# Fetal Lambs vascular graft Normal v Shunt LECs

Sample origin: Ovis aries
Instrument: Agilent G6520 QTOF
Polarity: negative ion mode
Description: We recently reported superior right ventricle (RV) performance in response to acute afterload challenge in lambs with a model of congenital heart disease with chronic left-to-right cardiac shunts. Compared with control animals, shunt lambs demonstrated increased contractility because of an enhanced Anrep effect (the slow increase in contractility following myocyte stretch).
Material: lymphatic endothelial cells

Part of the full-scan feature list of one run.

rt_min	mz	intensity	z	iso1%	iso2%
17.55	379.987	1.6e3	-	-	-
17.57	301.012	7.6e3	1	8	11
17.57	196.036	2.3e3	-	-	-
17.59	179.022	3.3e3	-	-	-
17.59	134.035	3.2e3	-	-	-
17.62	377.993	2.5e3	-	-	-
17.79	258.918	1.9e3	1	23	-
17.84	179.017	2.7e3	-	-	-
17.95	174.953	1.8e3	-	-	-
18.24	192.994	2.8e3	-	-	-
18.24	194.937	1.7e3	-	-	-
18.25	244.965	1.9e3	-	-	-
18.30	192.998	2.5e3	-	-	-
18.39	258.918	2.0e3	-	-	-
18.42	235.006	5.6e3	-	-	-
18.45	207.068	2.6e3	-	-	-
18.45	706.993	1.7e3	-	-	-
18.64	192.998	2.6e3	-	-	-
18.84	192.993	2.5e3	-	-	-
18.85	441.039	1.3e4	-	-	-
18.87	440.038	2.8e3	-	-	-
18.89	235.010	3.9e3	-	-	-
18.89	463.020	1.9e3	-	-	-
18.90	143.107	1.7e3	-	-	-
18.92	194.936	1.8e3	-	-	-
18.97	235.006	4.2e3	1	13	-
19.10	166.022	2.2e3	-	-	-
19.15	141.016	1.6e3	-	-	-
19.20	192.883	1.6e3	-	-	-
19.23	207.009	5.9e3	-	-	-
19.35	235.010	4.3e3	-	-	-
19.35	396.862	2.4e3	-	-	-
19.35	254.901	1.9e3	-	-	-
19.50	192.998	2.5e3	-	-	-
19.60	258.918	2.0e3	-	-	-
19.78	174.954	1.7e3	-	-	-
19.85	412.829	1.8e3	-	-	-
19.90	516.021	2.2e3	-	-	-
19.93	279.232	3.5e3	-	-	-
19.97	436.858	1.6e3	-	-	-
19.98	193.023	1.7e3	-	-	-
20.03	433.294	2.3e3	-	-	-
20.12	194.937	2.3e3	-	-	-
20.12	194.888	1.8e3	-	-	-
20.28	235.011	3.7e3	-	-	-
20.32	192.993	2.5e3	-	-	-
20.48	192.882	1.7e3	-	-	-
20.53	605.996	1.7e3	-	-	-
20.68	248.971	1.8e3	-	-	-
20.75	412.828	1.8e3	-	-	-
20.80	194.937	2.4e3	-	-	-
20.92	194.936	2.5e3	-	-	-
20.97	194.884	1.9e3	-	-	-
21.17	235.014	2.9e3	-	-	-
21.18	254.901	1.9e3	-	-	-
21.35	207.066	3.4e3	-	-	-
21.38	194.940	2.0e3	-	-	-
21.40	244.965	2.2e3	-	-	-
21.45	235.014	2.8e3	-	-	-
21.47	956.973	1.7e3	-	-	-
21.48	414.851	1.7e3	-	-	-
21.52	310.900	1.7e3	-	-	-
21.53	433.294	1.9e3	-	-	-
21.70	254.901	2.0e3	-	-	-
21.70	414.850	1.7e3	-	-	-
21.72	192.993	2.0e3	-	-	-
21.72	370.865	1.6e3	1	32	-
21.73	235.018	2.8e3	-	-	-
21.85	310.902	1.7e3	-	-	-
21.97	173.957	2.4e3	-	-	-
21.97	395.866	2.1e3	-	-	-
22.05	414.856	1.9e3	-	-	-
22.07	192.883	1.7e3	-	-	-
22.17	706.993	1.8e3	-	-	-
22.25	398.860	2.1e3	-	-	-
22.43	412.828	2.4e3	-	-	-
22.47	438.854	1.7e3	-	-	-
22.48	196.879	1.6e3	-	-	-
22.53	476.841	2.2e3	-	-	-
22.82	192.993	2.1e3	-	-	-
22.93	440.863	1.9e3	-	-	-
23.02	254.902	2.2e3	-	-	-
23.05	174.954	3.1e3	-	-	-
23.13	192.993	1.7e3	-	-	-
23.15	258.920	4.6e3	-	-	-
23.17	194.882	2.2e3	-	-	-
23.20	412.831	2.4e3	-	-	-
23.20	192.883	1.9e3	-	-	-
23.27	244.965	1.9e3	-	-	-
23.33	120.038	2.0e3	-	-	-
23.37	410.853	1.6e3	-	-	-
23.43	234.918	2.2e3	-	-	-
23.47	235.018	2.2e3	-	-	-
23.48	414.861	2.9e3	-	-	-
23.53	440.863	2.1e3	-	-	-
23.57	242.966	3.2e3	-	-	-
23.65	274.880	1.6e3	-	-	-
23.68	276.944	1.6e3	-	-	-
23.70	414.856	2.3e3	-	-	-
23.72	518.848	2.1e3	-	-	-
